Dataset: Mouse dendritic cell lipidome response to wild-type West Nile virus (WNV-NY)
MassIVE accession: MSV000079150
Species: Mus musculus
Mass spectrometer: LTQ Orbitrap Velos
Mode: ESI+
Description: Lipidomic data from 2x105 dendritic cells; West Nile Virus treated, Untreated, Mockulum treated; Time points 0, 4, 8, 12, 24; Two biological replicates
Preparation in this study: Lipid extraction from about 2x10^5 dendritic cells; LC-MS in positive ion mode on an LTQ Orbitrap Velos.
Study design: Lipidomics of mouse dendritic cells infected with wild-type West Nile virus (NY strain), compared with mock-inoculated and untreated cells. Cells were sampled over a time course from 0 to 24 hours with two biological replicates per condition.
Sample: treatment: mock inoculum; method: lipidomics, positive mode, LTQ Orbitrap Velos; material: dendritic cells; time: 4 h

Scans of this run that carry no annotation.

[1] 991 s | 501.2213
117.0110 4
313.0627 7
321.0314 5
377.0948 21
433.1581 6
445.1581 90
501.2226 100

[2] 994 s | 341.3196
281.2155 20
296.2630 100
299.2645 16
323.2609 5

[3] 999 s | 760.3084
183.9962 8
281.1146 5
314.2750 100
315.3517 11
429.1369 5
505.1774 9
508.0797 30
520.0721 10
550.2484 6
676.2550 9
737.0801 5
742.6532 11
743.6542 20

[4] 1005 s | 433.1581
215.1265 12
222.9949 8
244.9678 13
279.1056 29
320.9818 43
322.9164 7
335.2533 4
377.0857 100
378.0971 6
415.2094 8
416.3655 6

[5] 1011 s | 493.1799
369.1917 100
393.0873 89
437.0971 25
449.1772 60

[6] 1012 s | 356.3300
108.0455 46
184.1005 14
238.2260 11
245.0822 13
267.0954 12
285.0104 43
286.0125 100
317.6572 12
326.0430 20
350.9391 12

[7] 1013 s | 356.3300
158.0243 16
167.1212 18
170.0163 13
199.1147 13
220.1771 17
255.1421 31
256.1228 37
257.1521 17
268.9716 12
284.3518 29
293.1937 44
296.2180 13
297.3686 12
298.2516 22
300.1545 26
301.0974 15
310.3464 14
311.3224 83
312.2274 13
313.1743 93
315.0257 40
320.3588 33
321.2675 24
325.1212 22
326.2486 22
338.2684 100
339.2633 82
340.0266 24

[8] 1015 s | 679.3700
250.1162 19
252.2398 32
268.2553 32
307.2506 25
320.3544 23
332.2120 31
343.9287 22
413.3818 19
419.3987 18
421.1776 20
425.3401 39
445.2646 27
453.2662 20
497.2985 26
537.1970 19
549.3822 49
556.6199 30
565.3880 30
597.2587 33
604.8140 19
620.7843 22
627.1992 37
641.3482 23
656.9336 31
661.3779 100
662.1952 81
663.9072 37
670.2863 20

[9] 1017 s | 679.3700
273.1989 21
320.2611 18
335.9874 21
358.3360 17
368.8624 22
381.4265 22
436.4852 29
495.4486 23
521.1935 22
525.9632 21
538.9492 15
586.4973 16
594.2092 41
611.7499 21
617.6221 21
619.6294 35
620.3621 31
621.2326 21
628.0839 35
633.6229 15
635.1254 26
635.7542 21
643.2014 24
644.2538 27
654.9574 16
661.5779 46
662.4858 100
665.9735 49

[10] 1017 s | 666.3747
271.2072 6
279.1167 8
335.1795 11
433.1568 5
453.1274 7
509.1891 42
565.2523 15
621.3149 100

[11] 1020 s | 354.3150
103.0660 45
175.0800 21
225.1293 4
266.9619 9
280.1863 18
295.2737 4
297.1070 6
307.1551 4
309.1208 100
310.1170 6
312.1641 5
316.2497 5
318.2908 9
322.2702 7
336.3031 49
337.2818 31

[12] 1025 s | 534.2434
449.1697 14
506.5339 20
515.1957 6
516.4501 37
517.2731 100
